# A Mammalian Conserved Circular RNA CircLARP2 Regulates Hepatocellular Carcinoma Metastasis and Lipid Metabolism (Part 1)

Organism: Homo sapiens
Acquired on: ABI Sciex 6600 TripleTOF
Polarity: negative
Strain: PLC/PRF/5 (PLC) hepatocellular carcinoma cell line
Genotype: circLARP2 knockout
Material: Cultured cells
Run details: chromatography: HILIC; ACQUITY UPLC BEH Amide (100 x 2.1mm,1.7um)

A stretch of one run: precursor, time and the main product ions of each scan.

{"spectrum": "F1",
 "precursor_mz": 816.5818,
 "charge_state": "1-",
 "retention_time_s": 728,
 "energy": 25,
 "ms2": [[281.2496, 39], [309.2810, 100], [464.3165, 7], [756.5947, 45]]}

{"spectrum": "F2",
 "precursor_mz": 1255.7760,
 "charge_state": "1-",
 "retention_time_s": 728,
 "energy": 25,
 "ms2": [[162.1811, 3], [163.8044, 4], [164.0267, 3], [301.9025, 6], [326.7449, 3], [434.0067, 4], [598.2968, 4], [765.2181, 4], [1255.7766, 100]]}

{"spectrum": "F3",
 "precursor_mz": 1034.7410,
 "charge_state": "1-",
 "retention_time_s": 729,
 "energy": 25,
 "ms2": [[89.0236, 41], [97.0288, 9], [101.0238, 46], [113.0237, 29], [119.0343, 14], [131.0342, 10], [143.0346, 20], [161.0453, 37], [179.0563, 53], [420.3883, 13], [664.6280, 14], [808.6704, 11], [826.6830, 8], [988.7363, 100]]}

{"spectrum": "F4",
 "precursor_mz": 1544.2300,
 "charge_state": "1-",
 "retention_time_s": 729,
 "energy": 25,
 "ms2": [[140.0107, 4], [281.2497, 100], [282.2527, 27], [283.2652, 28], [284.2690, 7], [744.5591, 29], [745.5620, 24]]}

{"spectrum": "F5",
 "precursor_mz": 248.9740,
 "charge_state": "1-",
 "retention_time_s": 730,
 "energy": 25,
 "ms2": [[112.9849, 4], [248.9740, 100]]}

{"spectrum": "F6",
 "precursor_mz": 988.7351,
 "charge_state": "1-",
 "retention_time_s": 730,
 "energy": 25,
 "ms2": [[89.0236, 91], [97.0287, 17], [101.0236, 83], [113.0236, 56], [119.0341, 36], [143.0346, 37], [161.0455, 80], [174.9562, 33], [179.0557, 83], [267.9688, 16], [365.3447, 15], [420.3866, 31], [664.6274, 30], [988.7351, 100]]}

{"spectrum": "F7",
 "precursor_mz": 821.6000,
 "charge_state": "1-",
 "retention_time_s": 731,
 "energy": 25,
 "ms2": [[255.2337, 36], [256.2380, 13], [269.2498, 15], [270.2526, 11], [297.2802, 14], [303.2341, 100], [304.2377, 80], [305.2495, 20], [306.2529, 18], [337.3132, 38], [338.3168, 36], [753.5747, 12], [761.5942, 32], [821.5912, 32]]}

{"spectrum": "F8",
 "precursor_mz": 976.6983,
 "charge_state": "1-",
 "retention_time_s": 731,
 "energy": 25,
 "ms2": [[89.0237, 58], [101.0235, 37], [113.0235, 28], [119.0346, 17], [143.0342, 17], [146.9605, 12], [161.0452, 22], [174.9557, 52], [179.0568, 21], [301.9022, 19], [404.8198, 13], [606.5800, 17], [768.6323, 13], [930.6891, 100]]}

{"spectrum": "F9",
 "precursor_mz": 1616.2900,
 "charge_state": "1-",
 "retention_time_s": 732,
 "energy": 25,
 "ms2": [[78.9582, 9], [168.0432, 16], [198.6210, 4], [281.2500, 17], [301.9469, 9], [309.2805, 7], [321.8237, 4], [355.1398, 4], [756.5992, 8], [757.6187, 28], [758.6158, 7], [783.6411, 100], [784.6450, 73], [1402.7792, 4]]}

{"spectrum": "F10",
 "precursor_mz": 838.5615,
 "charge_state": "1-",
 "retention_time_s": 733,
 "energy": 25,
 "ms2": [[86.9838, 5], [253.2187, 10], [255.2336, 8], [281.2494, 98], [283.2665, 38], [303.2336, 6], [307.2652, 100], [309.2796, 43], [328.3402, 6], [335.2969, 29], [337.3155, 8], [337.3630, 5], [770.5724, 73]]}

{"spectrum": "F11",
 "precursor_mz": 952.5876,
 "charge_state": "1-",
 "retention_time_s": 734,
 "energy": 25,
 "ms2": [[112.9849, 100], [149.1497, 4], [180.9736, 6]]}

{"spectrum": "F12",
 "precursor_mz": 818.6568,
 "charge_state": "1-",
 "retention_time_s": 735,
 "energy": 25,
 "ms2": [[78.9582, 5], [168.0428, 12], [255.2337, 21], [281.2497, 45], [282.2529, 36], [283.2562, 14], [309.2811, 21], [757.6135, 4], [758.6190, 100]]}

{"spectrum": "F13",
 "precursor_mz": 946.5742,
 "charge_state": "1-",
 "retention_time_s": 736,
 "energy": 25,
 "ms2": [[146.9611, 45], [174.9559, 100], [187.9410, 6], [339.8238, 6]]}

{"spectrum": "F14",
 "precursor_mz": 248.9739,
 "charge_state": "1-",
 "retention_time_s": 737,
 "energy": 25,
 "ms2": [[98.9024, 1], [112.9849, 5], [181.8114, 1], [248.9740, 100]]}

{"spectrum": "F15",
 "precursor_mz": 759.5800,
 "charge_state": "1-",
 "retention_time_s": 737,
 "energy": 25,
 "ms2": [[78.9582, 10], [168.0429, 20], [255.2338, 69], [256.2374, 43], [269.2508, 11], [281.2497, 100], [282.2532, 92], [283.2578, 16], [284.2682, 8], [297.2814, 21], [298.2838, 16], [309.2812, 86], [310.2844, 76], [466.3355, 8]]}

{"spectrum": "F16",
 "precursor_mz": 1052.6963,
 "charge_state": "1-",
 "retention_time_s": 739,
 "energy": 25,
 "ms2": [[87.1631, 2], [130.4476, 2], [192.4330, 1], [209.9155, 2], [231.3167, 2], [358.5298, 2], [1052.6960, 100]]}

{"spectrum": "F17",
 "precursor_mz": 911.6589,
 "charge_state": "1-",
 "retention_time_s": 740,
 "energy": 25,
 "ms2": [[112.9849, 100], [305.2509, 5], [306.2520, 6], [337.3165, 5], [359.2957, 5], [783.6403, 5], [851.6432, 15]]}

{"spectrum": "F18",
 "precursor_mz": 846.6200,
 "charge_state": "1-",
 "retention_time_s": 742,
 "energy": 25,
 "ms2": [[255.2339, 8], [267.2345, 10], [281.2496, 100], [282.2538, 11], [283.2631, 13], [295.2651, 31], [297.2804, 29], [301.2182, 13], [309.2816, 15], [310.2845, 11], [323.2964, 5], [331.2660, 12], [365.3440, 8], [786.6165, 66]]}

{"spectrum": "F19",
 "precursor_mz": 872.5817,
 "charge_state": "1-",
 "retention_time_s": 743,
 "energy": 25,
 "ms2": [[267.2333, 22], [281.2496, 46], [283.2669, 19], [295.2663, 19], [307.2652, 10], [309.2818, 10], [321.2810, 62], [323.2968, 20], [335.2963, 15], [337.3135, 13], [349.3127, 11], [357.2812, 100], [804.5926, 29], [812.6223, 65]]}

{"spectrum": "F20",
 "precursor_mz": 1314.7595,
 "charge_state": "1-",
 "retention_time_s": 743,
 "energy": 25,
 "ms2": [[89.0244, 25], [112.9848, 100], [118.8506, 23], [179.0558, 25], [221.0675, 33], [430.7555, 28], [482.5068, 27], [1132.7791, 30]]}

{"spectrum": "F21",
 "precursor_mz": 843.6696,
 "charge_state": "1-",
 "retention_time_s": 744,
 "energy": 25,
 "ms2": [[78.9582, 7], [168.0429, 20], [335.2971, 21], [336.3005, 16], [783.6390, 100]]}

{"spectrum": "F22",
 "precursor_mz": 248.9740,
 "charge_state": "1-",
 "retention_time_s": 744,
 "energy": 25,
 "ms2": [[75.0254, 1], [87.0376, 1], [112.9849, 4], [213.2528, 1], [225.0347, 1], [248.9740, 100]]}

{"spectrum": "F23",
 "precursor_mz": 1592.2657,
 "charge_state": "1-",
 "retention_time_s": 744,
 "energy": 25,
 "ms2": [[148.5584, 4], [281.2498, 100], [282.2513, 5], [309.2829, 12], [494.3670, 5], [758.6111, 73], [784.6389, 10]]}

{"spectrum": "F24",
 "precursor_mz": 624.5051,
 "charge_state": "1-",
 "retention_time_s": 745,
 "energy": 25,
 "ms2": [[169.8042, 20], [190.1611, 22], [197.9295, 19], [255.2349, 37], [271.2104, 100], [283.2641, 44], [299.2425, 89], [534.2742, 20]]}

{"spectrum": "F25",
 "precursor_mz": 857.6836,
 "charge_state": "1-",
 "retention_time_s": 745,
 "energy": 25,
 "ms2": [[78.9582, 6], [168.0431, 24], [281.2493, 4], [305.2506, 6], [319.2679, 5], [797.6554, 100]]}

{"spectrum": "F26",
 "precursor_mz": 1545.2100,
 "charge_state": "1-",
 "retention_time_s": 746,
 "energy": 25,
 "ms2": [[281.2507, 4], [283.2652, 28], [284.2698, 10], [307.2652, 100], [308.2674, 29], [480.3090, 6], [770.5759, 26], [771.5744, 25]]}

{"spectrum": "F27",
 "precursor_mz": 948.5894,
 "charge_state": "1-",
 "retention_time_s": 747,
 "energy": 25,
 "ms2": [[145.1820, 4], [146.9607, 29], [150.8859, 5], [174.9560, 100], [237.0930, 4], [439.7081, 4], [555.3535, 4], [599.2226, 4], [739.3963, 4]]}

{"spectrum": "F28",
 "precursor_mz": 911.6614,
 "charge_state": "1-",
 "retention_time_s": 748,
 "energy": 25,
 "ms2": [[112.9849, 100], [147.0522, 4], [305.2483, 9], [563.5822, 5], [625.5455, 5], [851.6500, 8]]}

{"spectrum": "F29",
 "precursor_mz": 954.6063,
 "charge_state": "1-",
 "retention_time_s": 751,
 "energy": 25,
 "ms2": [[112.9849, 100], [115.9199, 5], [130.0778, 4], [180.9734, 10], [200.7892, 5], [787.8590, 4], [886.5399, 5]]}

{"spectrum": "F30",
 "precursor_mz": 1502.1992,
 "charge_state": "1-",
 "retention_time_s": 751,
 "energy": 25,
 "ms2": [[255.2341, 23], [281.2490, 41], [309.2811, 100], [310.2852, 5], [436.2871, 6], [464.3178, 6], [702.5543, 5], [728.5626, 53]]}
